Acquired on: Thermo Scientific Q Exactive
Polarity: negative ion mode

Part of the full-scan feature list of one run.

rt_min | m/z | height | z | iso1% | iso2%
1.04 | 277.067 | 5.0e4 | - | - | -
1.07 | 197.958 | 1.2e5 | - | - | -
1.07 | 199.954 | 4.7e4 | - | - | -
1.07 | 242.961 | 4.0e4 | - | - | -
1.08 | 239.059 | 1.8e5 | - | - | -
1.08 | 302.928 | 6.7e4 | 1 | 22 | -
1.09 | 241.001 | 7.0e4 | - | - | -
1.10 | 276.931 | 1.2e5 | - | - | -
1.10 | 380.905 | 5.8e4 | - | - | -
1.10 | 222.991 | 5.5e4 | - | - | -
1.10 | 344.975 | 5.5e4 | - | - | -
1.10 | 225.062 | 3.8e4 | - | - | -
1.11 | 330.919 | 4.8e4 | - | - | -
1.19 | 183.037 | 2.1e5 | - | - | -
1.19 | 304.086 | 1.4e5 | - | - | -
1.19 | 356.171 | 1.3e5 | 1 | 17 | -
1.19 | 221.874 | 1.3e5 | - | - | -
1.19 | 357.938 | 7.2e4 | - | - | -
1.19 | 279.960 | 7.2e4 | - | - | -
1.19 | 223.872 | 6.7e4 | - | - | -
1.19 | 248.893 | 6.2e4 | - | - | -
1.19 | 159.887 | 5.0e4 | - | - | -
1.19 | 303.997 | 4.3e4 | - | - | -
1.19 | 261.950 | 3.9e4 | - | - | -
1.20 | 103.015 | 2.7e5 | - | - | -
1.20 | 85.004 | 1.7e5 | - | - | -
1.20 | 339.927 | 1.3e5 | 1 | 14 | 9
1.20 | 194.855 | 1.1e5 | - | - | -
1.20 | 196.852 | 5.8e4 | - | - | -
1.20 | 121.072 | 4.7e4 | - | - | -
1.20 | 155.874 | 4.4e4 | - | - | -
1.25 | 115.076 | 1.9e5 | - | - | -
1.25 | 129.092 | 1.3e5 | - | - | -
1.26 | 143.107 | 2.9e5 | 1 | 9 | -
1.26 | 72.009 | 6.3e4 | - | - | -
1.26 | 153.067 | 4.9e4 | - | - | -
1.26 | 158.126 | 4.0e4 | - | - | -
1.26 | 133.997 | 3.6e4 | - | - | -
1.28 | 77.015 | 1.1e5 | - | - | -
1.29 | 128.071 | 4.7e4 | - | - | -
1.30 | 329.152 | 7.2e4 | 1 | 18 | 32
1.30 | 389.291 | 5.4e4 | - | - | -
1.32 | 258.921 | 7.9e4 | - | - | -
1.32 | 312.908 | 4.4e4 | - | - | -
1.33 | 121.072 | 5.9e4 | - | - | -
1.33 | 173.004 | 3.6e4 | - | - | -
1.36 | 120.987 | 5.4e4 | - | - | -
1.36 | 114.897 | 4.8e4 | - | - | -
1.40 | 120.987 | 4.7e4 | - | - | -
1.43 | 209.934 | 5.3e4 | - | - | -
1.44 | 252.884 | 4.2e4 | - | - | -
1.45 | 148.906 | 8.2e4 | - | - | -
1.46 | 114.975 | 4.8e4 | - | - | -
1.48 | 210.931 | 2.3e5 | - | - | -
1.49 | 336.898 | 1.0e5 | - | - | -
1.49 | 300.968 | 9.1e4 | - | - | -
1.49 | 286.912 | 7.0e4 | - | - | -
1.50 | 80.917 | 1.1e5 | - | - | -
1.50 | 252.978 | 4.0e4 | - | - | -
1.56 | 173.957 | 4.8e4 | - | - | -
1.61 | 114.897 | 4.5e4 | - | - | -
1.65 | 250.981 | 9.6e4 | - | - | -
1.65 | 232.924 | 6.9e4 | - | - | -
1.67 | 114.897 | 4.4e4 | - | - | -
1.68 | 78.919 | 9.6e4 | - | - | -
1.73 | 194.906 | 1.2e5 | - | - | -
1.76 | 232.979 | 8.7e4 | - | - | -
1.76 | 254.882 | 4.4e4 | - | - | -
1.77 | 114.976 | 4.4e4 | - | - | -
1.78 | 148.906 | 8.9e4 | - | - | -
1.83 | 196.994 | 2.0e5 | - | - | -
1.96 | 298.943 | 3.4e5 | 1 | 4 | 4
1.96 | 489.277 | 1.3e5 | 1 | 28 | -
1.97 | 100.946 | 3.6e4 | - | - | -
1.98 | 98.949 | 1.1e5 | - | - | -
2.00 | 118.918 | 7.4e4 | - | - | -
2.00 | 313.931 | 6.1e4 | - | - | -
2.02 | 473.282 | 1.0e5 | 1 | 29 | -
2.03 | 307.195 | 1.4e5 | 1 | 18 | -
2.03 | 351.221 | 6.5e4 | 1 | 18 | -
2.04 | 218.979 | 5.7e4 | - | - | -
2.04 | 98.956 | 5.1e4 | - | - | -
2.04 | 323.190 | 4.3e4 | - | - | -
2.05 | 265.148 | 2.5e5 | 1 | 12 | 4
2.05 | 279.163 | 6.4e4 | 1 | 15 | -
2.05 | 200.986 | 5.3e4 | - | - | -
2.05 | 337.205 | 4.9e4 | - | - | -
2.05 | 395.247 | 4.4e4 | - | - | -
2.06 | 250.145 | 1.6e5 | 1 | 14 | -
2.06 | 499.149 | 1.0e5 | 1 | 16 | -
2.06 | 547.282 | 5.3e4 | 1 | 26 | -
2.06 | 328.065 | 4.4e4 | - | - | -
2.06 | 332.174 | 3.7e4 | 2 | 41 | -
2.06 | 513.164 | 3.7e4 | - | - | -
2.08 | 172.991 | 8.5e4 | - | - | -
2.09 | 176.909 | 4.2e4 | - | - | -
2.10 | 158.987 | 5.6e4 | - | - | -
2.11 | 315.137 | 4.0e5 | 1 | 16 | -
2.11 | 146.908 | 2.4e5 | - | - | -
2.11 | 485.133 | 6.5e4 | - | - | -
